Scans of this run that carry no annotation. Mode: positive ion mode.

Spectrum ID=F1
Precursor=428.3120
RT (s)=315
85.0340   774 | 107.0896   303 | 109.1066   233 | 119.0900   348 | 121.1058   473 |
133.1046   455 | 135.1225   330 | 137.1008   466 | 144.1048   314 | 145.1060   291 |
147.1205   497 | 159.1217   420 | 213.1675   412 | 231.1797   317 | 249.1881   999 |
337.2563   276 | 353.2508   354 | 355.2662   816

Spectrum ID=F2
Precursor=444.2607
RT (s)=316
122.0647   197 | 124.0803   47 | 138.0956   999 | 139.0988   88 | 140.1113   156 |
207.1524   180 | 235.1491   61 | 251.1788   455 | 252.1824   65 | 279.1726   65

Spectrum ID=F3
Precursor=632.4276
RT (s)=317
159.1215   155 | 161.1370   138 | 337.2545   168 | 353.2451   252 | 355.2657   999 |
356.2691   232 | 371.2592   207 | 373.2772   432 | 374.2797   168 | 391.2872   128 |
427.2633   136 | 429.2287   237 | 445.2259   187 | 447.2434   528 | 463.2407   240 |
465.2532   403 | 466.2550   162 | 483.2646   164

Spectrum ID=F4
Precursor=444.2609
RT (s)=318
107.0917   77 | 119.0893   89 | 122.0656   263 | 131.0886   73 | 138.0957   999 |
139.0988   137 | 140.1111   251 | 149.0999   163 | 159.1201   93 | 161.1373   112 |
189.1329   102 | 207.1529   184 | 213.1668   86 | 235.1498   80 | 251.1787   671 |
252.1825   90 | 253.1978   74 | 279.1735   74

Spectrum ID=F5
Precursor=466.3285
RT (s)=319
85.0338   558 | 123.0486   999 | 124.0520   91 | 137.0642   66 | 144.1064   141 |
149.0641   48 | 163.0797   86 | 277.2193   225 | 278.2226   61 | 305.2142   946 |
306.2175   218 | 323.2260   47 | 407.2455   199 | 408.2462   64 | 447.2437   44

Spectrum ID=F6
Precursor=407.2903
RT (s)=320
109.1060   163 | 121.1057   168 | 133.1047   205 | 135.1209   252 | 145.1050   325 |
147.1209   289 | 157.1062   180 | 159.1213   591 | 161.1361   310 | 173.1360   226 |
185.1351   165 | 199.1527   240 | 213.1680   178 | 353.2506   908 | 354.2529   290 |
355.2656   999 | 356.2694   202 | 371.2616   538

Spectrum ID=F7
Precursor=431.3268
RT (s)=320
95.0921   104 | 107.0898   75 | 109.1065   124 | 119.0907   102 | 121.1059   219 |
135.1209   206 | 144.1050   91 | 145.1067   72 | 147.1219   111 | 157.1055   83 |
159.1206   180 | 161.1371   73 | 171.1217   81 | 173.1364   132 | 191.1842   116 |
413.3087   133 | 429.2631   999 | 431.3252   141

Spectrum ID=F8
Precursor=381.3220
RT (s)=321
72.0861   94 | 135.0853   196 | 147.0844   88 | 151.0797   577 | 163.0798   419 |
164.0821   87 | 165.0946   117 | 175.1168   144 | 187.1153   102 | 247.2090   170 |
257.1917   179 | 275.2037   384 | 276.2099   99 | 292.2305   376 | 346.2766   999 |
347.2808   215 | 363.3037   971 | 364.3072   184

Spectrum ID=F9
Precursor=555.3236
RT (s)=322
85.0339   610 | 91.0589   230 | 119.0897   392 | 122.0316   285 | 130.0546   999 |
130.0914   202 | 131.0734   282 | 133.1061   287 | 144.1059   527 | 164.0424   233 |
166.0913   239 | 183.0700   216 | 189.1672   798 | 203.1830   216 | 333.2086   832 |
426.2714   218 | 430.2276   394 | 553.2964   273

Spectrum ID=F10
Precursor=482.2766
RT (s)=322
86.1020   202 | 120.0855   69 | 132.0850   93 | 158.1006   379 | 160.0800   151 |
169.1375   187 | 176.1108   999 | 177.1146   134 | 188.1472   355 | 245.1687   196 |
279.1736   145 | 289.1942   809 | 290.1972   169 | 317.1841   143 | 335.1921   394 |
335.2406   95 | 353.2031   312 | 353.2513   76

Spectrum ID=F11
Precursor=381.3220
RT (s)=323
123.0845   89 | 135.0856   210 | 147.0850   105 | 149.1012   118 | 151.0796   578 |
163.0792   494 | 164.0794   113 | 165.0950   124 | 175.1163   139 | 177.0956   94 |
247.2091   177 | 257.1929   178 | 275.2040   440 | 292.2301   322 | 346.2772   899 |
347.2788   210 | 363.3033   999 | 364.3064   243

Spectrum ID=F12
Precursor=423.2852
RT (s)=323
95.0906   209 | 107.0902   209 | 121.1055   222 | 130.0698   479 | 131.0897   186 |
133.1066   232 | 135.1217   242 | 145.1052   363 | 147.1211   314 | 159.1212   270 |
168.1062   185 | 323.2394   365 | 341.2487   669 | 342.2547   233 | 351.2346   287 |
369.2444   245 | 405.2667   999 | 406.2696   231

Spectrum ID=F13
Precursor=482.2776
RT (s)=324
86.1019   255 | 132.0855   129 | 158.1010   515 | 160.0807   165 | 162.1166   106 |
169.1366   269 | 176.1108   999 | 177.1140   162 | 188.1466   461 | 241.1583   252 |
245.1675   218 | 279.1721   124 | 289.1948   824 | 290.1967   203 | 317.1835   247 |
335.1928   839 | 336.1959   182 | 353.2028   699

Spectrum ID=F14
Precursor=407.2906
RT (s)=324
95.0911   214 | 131.0900   350 | 133.1060   230 | 135.1213   289 | 145.1055   322 |
147.1220   302 | 157.1049   281 | 159.1207   396 | 173.1366   184 | 197.1357   171 |
213.1664   370 | 263.0851   238 | 335.2375   395 | 343.2664   186 | 353.2506   999 |
354.2545   234 | 355.2668   288 | 371.2608   356

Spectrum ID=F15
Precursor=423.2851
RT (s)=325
114.0958   522 | 119.0902   245 | 130.0691   309 | 131.0909   260 | 131.1226   398 |
135.1211   236 | 145.1057   369 | 147.1212   264 | 157.1028   495 | 159.1219   312 |
229.1979   298 | 257.1941   534 | 341.2498   401 | 353.2490   420 | 355.2634   306 |
371.2601   999 | 405.2663   335 | 405.3131   540

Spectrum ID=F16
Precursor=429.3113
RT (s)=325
85.0333   689 | 119.0897   204 | 133.1059   210 | 135.1216   268 | 145.1055   262 |
147.1222   261 | 149.1368   231 | 159.1221   279 | 161.1375   240 | 223.2110   244 |
287.2245   494 | 325.2403   355 | 353.2456   193 | 355.2662   999 | 356.2700   422 |
373.2755   500 | 389.2709   268 | 413.3058   215

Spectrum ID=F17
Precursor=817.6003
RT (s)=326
337.2556   41 | 355.2663   907 | 356.2695   242 | 373.2768   999 | 374.2802   287

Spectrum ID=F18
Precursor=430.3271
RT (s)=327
85.0336   235 | 107.0900   78 | 133.1061   81 | 145.1061   106 | 147.1214   120 |
159.1217   115 | 161.1375   83 | 199.1521   89 | 213.1673   87 | 247.1728   99 |
287.2259   199 | 325.2393   102 | 355.2664   999 | 356.2695   417 | 357.2737   81 |
373.2771   162 | 411.2232   316 | 412.2271   79

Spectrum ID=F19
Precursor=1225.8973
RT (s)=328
355.2663   455 | 356.2695   108 | 373.2769   999 | 374.2801   247 | 391.2870   81 |
799.5741   84 | 800.5775   41 | 817.5845   293 | 818.5877   147 | 819.5906   43

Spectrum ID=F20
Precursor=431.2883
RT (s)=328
85.0339   135 | 145.1057   75 | 147.1208   82 | 159.1209   71 | 161.1373   72 |
199.1524   76 | 213.1667   73 | 227.1828   54 | 245.1568   68 | 254.2073   55 |
287.2258   77 | 355.2662   999 | 356.2701   370 | 357.2733   102 | 393.2142   70 |
411.2238   294 | 412.2265   106 | 429.2343   348

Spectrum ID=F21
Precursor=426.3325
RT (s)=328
145.1056   42 | 147.1215   58 | 159.1215   51 | 161.1366   46 | 199.1512   57 |
213.1678   67 | 227.1835   41 | 245.1586   65 | 247.1716   43 | 355.2665   999 |
356.2692   266 | 373.2767   102 | 411.2231   111

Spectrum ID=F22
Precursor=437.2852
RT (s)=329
107.0890   142 | 133.1069   122 | 145.1058   150 | 147.1218   104 | 149.1002   235 |
189.1306   127 | 227.1863   104 | 267.2105   235 | 276.1974   171 | 339.2302   101 |
355.2662   999 | 356.2683   439 | 407.1689   198 | 409.1854   490 | 410.1909   202 |
425.1753   137 | 427.1939   442 | 428.1977   161

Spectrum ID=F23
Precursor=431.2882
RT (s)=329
85.0334   69 | 133.1062   63 | 145.1051   66 | 147.1199   85 | 159.1204   67 |
161.1368   49 | 199.1522   77 | 213.1661   76 | 227.1818   51 | 245.1569   83 |
254.2064   57 | 355.2663   999 | 356.2696   398 | 357.2730   97 | 393.2127   83 |
411.2238   329 | 412.2277   100 | 429.2331   368

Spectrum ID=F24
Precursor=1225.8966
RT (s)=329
355.2659   476 | 356.2692   115 | 373.2765   999 | 374.2796   245 | 391.2868   78 |
799.5732   81 | 817.5837   272 | 818.5869   137 | 819.5901   41

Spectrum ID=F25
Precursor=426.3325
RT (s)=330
145.1053   46 | 147.1209   54 | 159.1211   57 | 199.1518   50 | 213.1669   74 |
227.1819   40 | 245.1571   72 | 254.2055   41 | 337.2562   50 | 355.2660   999 |
356.2697   261 | 373.2769   90 | 411.2231   90

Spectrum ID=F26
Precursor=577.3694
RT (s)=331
505.3354   999 | 506.3397   278 | 507.3426   48

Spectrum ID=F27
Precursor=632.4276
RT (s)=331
247.1734   55 | 299.1400   172 | 301.1601   54 | 337.2562   40 | 353.2500   42 |
355.2655   999 | 356.2687   365 | 357.2713   46 | 373.2743   174 | 427.1492   43 |
429.2360   46 | 447.2431   168 | 448.2492   48 | 462.3308   49 | 463.2367   50 |
465.2527   427 | 466.2570   143 | 483.2644   94

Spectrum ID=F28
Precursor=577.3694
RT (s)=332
505.3357   999 | 506.3389   281 | 507.3427   50

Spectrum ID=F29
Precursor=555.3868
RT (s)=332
85.0341   49 | 103.0805   200 | 117.0954   65 | 120.0856   82 | 131.0747   999 |
132.0785   77 | 166.0904   146 | 455.3150   72

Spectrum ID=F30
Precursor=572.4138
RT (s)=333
103.0806   171 | 117.0958   84 | 131.0748   999 | 132.0779   82 | 175.1371   49 |
189.1152   73 | 505.3358   700

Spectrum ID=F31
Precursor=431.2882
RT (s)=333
85.0333   163 | 95.0914   166 | 107.0901   190 | 109.1067   170 | 121.1061   203 |
133.1047   171 | 145.1061   338 | 147.1223   315 | 159.1208   400 | 161.1368   222 |
199.1513   219 | 213.1681   267 | 227.1831   187 | 355.2645   644 | 356.2689   207 |
413.3074   999 | 414.3112   285 | 429.2345   271

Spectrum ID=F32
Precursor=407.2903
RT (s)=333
95.0914   228 | 119.0883   165 | 121.1057   220 | 133.1051   312 | 135.1214   257 |
145.1050   250 | 147.1211   362 | 159.1210   332 | 161.1371   272 | 173.1371   171 |
185.1339   174 | 199.1519   171 | 213.1662   265 | 335.2431   160 | 353.2514   416 |
355.2658   999 | 356.2695   260 | 371.2634   244

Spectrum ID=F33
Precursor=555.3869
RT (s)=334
103.0804   245 | 117.0961   74 | 120.0857   76 | 131.0748   999 | 132.0782   84 |
166.0908   117 | 189.1170   48 | 455.3158   55

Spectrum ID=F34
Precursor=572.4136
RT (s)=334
103.0804   148 | 117.0959   57 | 131.0749   999 | 132.0787   100 | 189.1166   93 |
505.3369   763

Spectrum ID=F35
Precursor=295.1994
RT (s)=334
83.0918   43 | 95.0913   51 | 123.0487   999 | 124.0524   56 | 137.0645   65 |
149.0646   41 | 153.0705   62 | 154.0801   69 | 163.0795   51 | 174.0954   193 |
191.0638   46 | 203.1160   147 | 232.1361   94 | 249.1039   51 | 249.1903   54 |
277.1837   50

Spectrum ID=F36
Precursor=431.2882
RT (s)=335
107.0908   445 | 131.0894   326 | 133.1062   448 | 135.1213   453 | 145.1053   463 |
147.1206   441 | 157.1071   341 | 159.1204   374 | 161.1360   438 | 199.1526   365 |
213.1671   357 | 230.1246   385 | 255.2149   324 | 355.2657   613 | 356.2709   359 |
413.3076   999 | 414.3105   521 | 429.2369   405

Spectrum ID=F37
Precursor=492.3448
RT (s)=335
85.0349   476 | 121.1059   285 | 123.0494   557 | 135.1200   237 | 147.1210   390 |
149.0649   409 | 149.1001   894 | 159.1217   216 | 163.0797   390 | 183.1901   229 |
189.1304   481 | 255.1738   999 | 331.2301   661 | 339.2702   221 | 465.2549   513 |
477.3364   314 | 489.3265   278 | 490.3224   244

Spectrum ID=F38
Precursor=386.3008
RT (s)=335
81.0757   304 | 83.0912   172 | 85.0340   111 | 95.0908   989 | 97.1068   154 |
109.1060   999 | 123.1217   294 | 144.1058   359 | 155.0894   146 | 165.1680   515 |
173.1006   155 | 183.1203   142 | 183.1782   556 | 197.1367   130 | 210.1440   155 |
229.1119   117 | 311.2021   266 | 369.2451   359

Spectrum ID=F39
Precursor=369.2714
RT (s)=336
95.0913   172 | 107.0899   150 | 119.0904   177 | 121.1044   144 | 133.1055   166 |
145.1061   354 | 147.1230   147 | 159.1218   442 | 161.1358   231 | 173.1349   152 |
185.1365   240 | 199.1506   229 | 213.1682   201 | 227.1828   164 | 239.1816   162 |
254.2079   245 | 355.2656   999 | 367.2485   257

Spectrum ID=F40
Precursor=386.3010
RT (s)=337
81.0752   245 | 95.0905   938 | 109.1059   805 | 123.1210   302 | 144.1073   271 |
145.1064   245 | 155.0896   391 | 165.1688   406 | 171.1215   232 | 173.1012   378 |
183.1213   427 | 183.1776   379 | 197.1368   347 | 210.1446   438 | 211.1522   248 |
311.2025   823 | 369.2446   999 | 370.2481   311

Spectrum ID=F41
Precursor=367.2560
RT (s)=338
79.0607   557 | 95.0905   711 | 107.0891   661 | 119.0890   417 | 121.1056   810 |
131.0905   566 | 133.1037   452 | 135.1223   383 | 145.1039   442 | 147.1192   870 |
149.0999   566 | 157.1085   388 | 183.1192   393 | 330.2847   378 | 334.3208   572 |
351.3377   413 | 365.2393   999

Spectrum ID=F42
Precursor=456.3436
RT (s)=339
85.0340   999 | 95.0907   166 | 107.0903   144 | 109.1056   122 | 121.1059   361 |
133.1055   138 | 135.1214   329 | 144.1065   309 | 147.1208   174 | 149.1005   281 |
149.1369   164 | 159.1209   109 | 161.1369   126 | 259.2089   146 | 277.2196   761 |
278.2233   176 | 361.2401   164 | 379.2498   239

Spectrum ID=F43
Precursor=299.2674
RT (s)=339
79.0601   236 | 81.0756   610 | 83.0897   242 | 93.0749   403 | 95.0909   999 |
97.1053   292 | 107.0897   426 | 109.1062   565 | 119.0898   331 | 121.1050   445 |
123.1201   206 | 133.1050   620 | 135.1212   450 | 147.1218   400 | 149.1373   349 |
161.1372   266 | 163.1527   316 | 175.1516   269

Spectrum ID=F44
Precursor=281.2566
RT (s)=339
79.0596   227 | 81.0752   593 | 83.0912   416 | 91.0590   305 | 93.0749   491 |
95.0906   999 | 97.1072   376 | 105.0747   354 | 107.0897   460 | 109.1070   500 |
119.0898   433 | 121.1060   510 | 133.1050   395 | 135.1218   431 | 147.1201   468 |
149.1373   327 | 161.1367   431 | 163.1540   230

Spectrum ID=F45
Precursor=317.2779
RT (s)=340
81.0753   524 | 83.0912   478 | 93.0750   363 | 95.0906   999 | 97.1065   467 |
107.0900   446 | 109.1064   693 | 119.0902   365 | 121.1060   589 | 123.1210   316 |
133.1054   600 | 135.1214   651 | 147.1214   449 | 149.1371   443 | 161.1365   361 |
163.1525   307 | 245.2287   316 | 263.2394   348

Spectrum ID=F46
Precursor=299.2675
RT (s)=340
81.0755   627 | 83.0916   444 | 91.0596   243 | 93.0749   380 | 95.0903   999 |
97.1062   430 | 105.0744   279 | 107.0902   480 | 109.1057   594 | 119.0906   417 |
121.1054   313 | 123.1218   279 | 133.1062   525 | 135.1211   420 | 137.1010   197 |
147.1216   428 | 161.1357   243 | 163.1518   205

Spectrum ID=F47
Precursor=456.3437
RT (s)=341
85.0338   999 | 93.0747   101 | 95.0915   119 | 107.0911   106 | 109.1052   115 |
121.1057   379 | 133.1053   140 | 135.1210   329 | 144.1063   274 | 147.1215   137 |
149.1000   216 | 149.1370   168 | 161.1367   160 | 259.2086   210 | 277.2198   833 |
278.2230   159 | 361.2408   191 | 379.2507   240

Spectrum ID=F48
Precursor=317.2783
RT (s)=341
81.0756   622 | 83.0912   561 | 93.0748   404 | 95.0904   999 | 97.1062   604 |
107.0901   407 | 109.1060   632 | 119.0900   336 | 121.1057   622 | 123.1207   310 |
133.1062   519 | 135.1210   645 | 147.1215   519 | 149.1368   446 | 161.1368   332 |
163.1520   321 | 245.2299   346 | 263.2407   351

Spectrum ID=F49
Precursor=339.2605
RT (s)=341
107.0899   398 | 121.1044   605 | 133.0694   402 | 133.1046   636 | 135.1211   398 |
137.1022   437 | 147.1199   420 | 149.0993   535 | 159.1204   628 | 180.1050   437 |
189.0966   402 | 211.1587   385 | 213.1668   455 | 222.0109   999 | 228.0533   433 |
282.0291   570 | 321.2325   433 | 337.2346   787

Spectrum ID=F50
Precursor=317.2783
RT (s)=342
81.0756   671 | 83.0911   550 | 93.0747   370 | 95.0910   999 | 97.1063   420 |
107.0900   542 | 109.1061   684 | 119.0902   363 | 121.1058   661 | 123.1212   330 |
133.1058   645 | 135.1208   602 | 147.1214   448 | 149.1371   391 | 161.1371   306 |
163.1528   277 | 245.2303   257 | 263.2408   374

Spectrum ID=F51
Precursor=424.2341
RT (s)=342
84.0865   61 | 120.0852   449 | 130.0699   78 | 148.0802   214 | 166.0911   41 |
186.1321   261 | 187.1350   40 | 214.1254   54 | 222.1318   85 | 229.1375   72 |
231.1527   999 | 232.1556   143 | 263.0819   47 | 277.1575   167 | 333.1972   127 |
379.2052   118 | 380.2047   41

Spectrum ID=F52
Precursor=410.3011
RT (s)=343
85.0342   614 | 93.0743   429 | 95.0900   472 | 107.0911   596 | 109.1058   928 |
119.0896   392 | 121.1046   473 | 133.1065   966 | 144.1058   431 | 145.1056   452 |
147.1206   786 | 159.1214   470 | 161.1372   443 | 163.1520   445 | 171.1208   363 |
173.1365   402 | 189.1673   999 | 355.2687   792

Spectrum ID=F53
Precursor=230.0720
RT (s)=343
116.0531   41 | 128.0637   57 | 130.0338   188 | 156.0863   107 | 158.0637   319 |
168.0864   47 | 169.0567   409 | 170.0605   81 | 174.0409   245 | 175.0267   45 |
184.0255   70 | 184.0785   40 | 196.0793   80 | 197.0875   105 | 202.0359   999 |
202.0728   83 | 203.0381   102 | 215.0450   109

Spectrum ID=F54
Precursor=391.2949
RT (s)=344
105.0752   236 | 107.0907   282 | 133.1056   394 | 135.1216   249 | 145.1056   383 |
147.1211   631 | 159.1213   526 | 161.1371   619 | 199.1520   328 | 201.1670   347 |
213.1669   268 | 215.1837   545 | 309.2615   550 | 327.2716   550 | 337.2550   395 |
355.2663   999 | 356.2702   294 | 373.2779   266

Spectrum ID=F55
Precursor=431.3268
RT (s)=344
107.0907   95 | 133.1055   81 | 145.1057   228 | 147.1213   143 | 159.1212   233 |
161.1376   91 | 171.1205   85 | 173.1376   124 | 199.1521   178 | 213.1680   178 |
227.1829   138 | 241.1995   89 | 253.1978   105 | 254.2063   120 | 255.2141   152 |
367.3029   171 | 413.3078   999 | 414.3107   344

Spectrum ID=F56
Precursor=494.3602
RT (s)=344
85.0339   416 | 123.0488   773 | 124.0522   59 | 144.1064   118 | 163.0794   56 |
305.2508   218 | 306.2535   54 | 333.2454   999 | 334.2487   259 | 435.2767   232 |
436.2805   86

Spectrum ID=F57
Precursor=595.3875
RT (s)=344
146.0647   254 | 159.0963   218 | 162.0596   393 | 188.0750   955 | 190.0538   243 |
205.1012   848 | 206.1056   131 | 208.0649   274 | 213.1677   138 | 227.1472   124 |
319.2452   330 | 337.2549   999 | 338.2600   293 | 355.2655   175 | 462.2721   155 |
541.3439   714 | 542.3466   348 | 592.3410   229

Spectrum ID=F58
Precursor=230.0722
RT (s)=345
115.0587   78 | 130.0332   245 | 140.0500   61 | 147.0163   72 | 156.0856   124 |
158.0650   257 | 159.0300   77 | 169.0574   460 | 170.0620   156 | 174.0409   396 |
184.0248   61 | 184.0783   67 | 196.0796   106 | 197.0867   107 | 202.0355   999 |
202.0731   82 | 203.0382   89 | 215.0423   85

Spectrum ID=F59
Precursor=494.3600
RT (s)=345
85.0340   630 | 123.0488   999 | 124.0526   81 | 137.0640   46 | 144.1064   153 |
163.0793   65 | 305.2500   245 | 306.2539   58 | 333.2453   995 | 334.2488   246 |
435.2769   225 | 436.2794   70

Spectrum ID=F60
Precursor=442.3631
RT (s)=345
83.0920   50 | 85.0339   999 | 86.0376   57 | 95.0902   107 | 97.1065   54 |
107.0908   63 | 109.1064   82 | 121.1062   107 | 123.1225   53 | 133.1054   76 |
135.1216   67 | 144.1062   232 | 147.1221   70 | 149.1003   141 | 161.1362   52 |
249.1881   126 | 263.2394   59 | 369.2816   71

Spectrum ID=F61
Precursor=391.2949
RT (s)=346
105.0743   268 | 119.0898   239 | 133.1058   324 | 135.1211   284 | 145.1055   324 |
147.1209   496 | 159.1209   677 | 161.1370   505 | 199.1527   225 | 201.1677   261 |
213.1675   240 | 215.1832   311 | 309.2602   344 | 327.2698   383 | 337.2558   347 |
355.2657   999 | 356.2704   222 | 373.2772   233

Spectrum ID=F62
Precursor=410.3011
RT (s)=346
91.0595   213 | 93.0749   146 | 95.0908   111 | 105.0752   102 | 107.0906   159 |
109.1064   249 | 119.0900   575 | 121.1056   140 | 133.1054   581 | 144.1065   196 |
147.1217   224 | 159.1216   113 | 161.1372   128 | 163.1531   312 | 189.1675   999 |
190.1719   168 | 207.1782   176 | 213.1659   96

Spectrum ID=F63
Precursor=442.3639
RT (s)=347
83.0912   50 | 85.0339   999 | 86.0368   55 | 95.0912   89 | 97.1059   57 |
107.0906   58 | 109.1056   71 | 121.1055   64 | 133.1060   66 | 135.1217   64 |
144.1062   217 | 145.1066   47 | 147.1207   60 | 149.1006   142 | 161.1374   50 |
249.1874   51 | 263.2409   52 | 369.2800   54

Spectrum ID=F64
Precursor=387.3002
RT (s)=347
85.0346   272 | 105.0749   239 | 119.0903   338 | 121.1061   212 | 133.1052   367 |
135.1219   290 | 145.1056   348 | 147.1208   482 | 159.1212   723 | 161.1371   440 |
173.1363   310 | 177.1310   217 | 185.1371   225 | 199.1517   234 | 213.1676   383 |
227.1836   217 | 337.2557   223 | 369.2807   999

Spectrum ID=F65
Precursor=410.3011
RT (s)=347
81.0757   173 | 91.0600   264 | 93.0748   202 | 95.0908   183 | 105.0750   121 |
107.0896   238 | 109.1054   205 | 119.0897   549 | 121.1058   211 | 133.1051   563 |
144.1055   234 | 145.1062   130 | 147.1204   229 | 161.1374   153 | 163.1516   276 |
189.1674   999 | 190.1694   141 | 207.1797   135

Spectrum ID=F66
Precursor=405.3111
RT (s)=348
105.0751   293 | 107.0911   369 | 109.1066   298 | 119.0908   479 | 121.1058   242 |
133.1059   515 | 135.1216   445 | 145.1055   388 | 147.1214   795 | 149.1365   337 |
159.1210   874 | 161.1366   569 | 173.1369   332 | 177.1330   316 | 199.1522   258 |
213.1675   306 | 337.2562   272 | 369.2806   999

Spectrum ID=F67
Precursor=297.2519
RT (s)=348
67.0604   200 | 79.0599   261 | 81.0757   602 | 93.0744   469 | 95.0906   999 |
97.1053   184 | 107.0894   388 | 109.1064   599 | 121.1051   658 | 123.1209   257 |
133.1049   252 | 135.1208   482 | 139.1151   187 | 147.1211   215 | 149.1357   209 |
161.1367   217 | 261.2254   358 | 279.2351   481

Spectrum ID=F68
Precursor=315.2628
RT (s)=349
79.0599   178 | 81.0755   562 | 93.0751   393 | 95.0904   999 | 107.0902   400 |
109.1059   662 | 119.0902   209 | 121.1054   693 | 123.1215   336 | 131.0899   175 |
133.1055   277 | 135.1210   477 | 139.1162   220 | 147.1217   272 | 149.1363   193 |
161.1364   236 | 261.2238   491 | 279.2349   519

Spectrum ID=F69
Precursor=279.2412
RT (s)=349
67.0608   294 | 79.0599   383 | 81.0758   939 | 93.0751   461 | 95.0909   999 |
105.0746   309 | 107.0900   453 | 109.1058   681 | 119.0897   268 | 121.1059   498 |
123.1208   277 | 131.0900   295 | 133.1042   373 | 135.1210   484 | 147.1210   322 |
161.1364   247 | 225.1356   348 | 261.2241   287

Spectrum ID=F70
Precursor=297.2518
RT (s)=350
67.0607   184 | 79.0606   305 | 81.0756   638 | 93.0751   549 | 95.0909   999 |
105.0750   257 | 107.0904   438 | 109.1068   458 | 119.0898   196 | 121.1050   513 |
123.1216   245 | 133.1064   181 | 135.1217   418 | 139.1168   250 | 147.1210   215 |
149.1374   194 | 261.2235   350 | 279.2357   326

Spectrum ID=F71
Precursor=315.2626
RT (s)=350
79.0604   189 | 81.0759   699 | 93.0751   403 | 95.0908   999 | 107.0905   364 |
109.1061   696 | 119.0906   230 | 121.1061   644 | 123.1213   250 | 131.0907   199 |
133.1060   270 | 135.1214   406 | 139.1169   212 | 147.1216   245 | 149.1375   184 |
161.1369   241 | 261.2251   436 | 279.2357   557

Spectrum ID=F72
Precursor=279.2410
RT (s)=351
81.0758   939 | 91.0596   250 | 93.0756   771 | 95.0912   999 | 105.0738   283 |
107.0901   470 | 109.1067   542 | 119.0900   293 | 121.1054   387 | 133.1060   380 |
135.1207   376 | 145.1064   266 | 147.1212   366 | 149.1360   213 | 170.0826   194 |
177.0898   249 | 225.1366   697 | 271.1241   313

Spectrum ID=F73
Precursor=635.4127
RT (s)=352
563.3782   999 | 564.3821   301 | 565.3829   51

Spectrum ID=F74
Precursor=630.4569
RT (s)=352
103.0798   148 | 117.0963   84 | 131.0750   999 | 132.0781   65 | 175.1364   58 |
189.1160   95 | 247.1576   53 | 563.3783   408

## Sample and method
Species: Mus musculus
Acquired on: impact
Preparation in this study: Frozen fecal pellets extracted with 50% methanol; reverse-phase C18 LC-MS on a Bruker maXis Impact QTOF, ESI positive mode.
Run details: extract: 50% methanol; method: LC-MS C18 positive ESI, maXis Impact; latitude and longitude as deposited: 32.84 N, 117.26 W; infection phase: post; health: Chagas disease (infected); treatment: Trypanosoma cruzi infection (CL+Luc); material: feces; time: day 21 post-infection
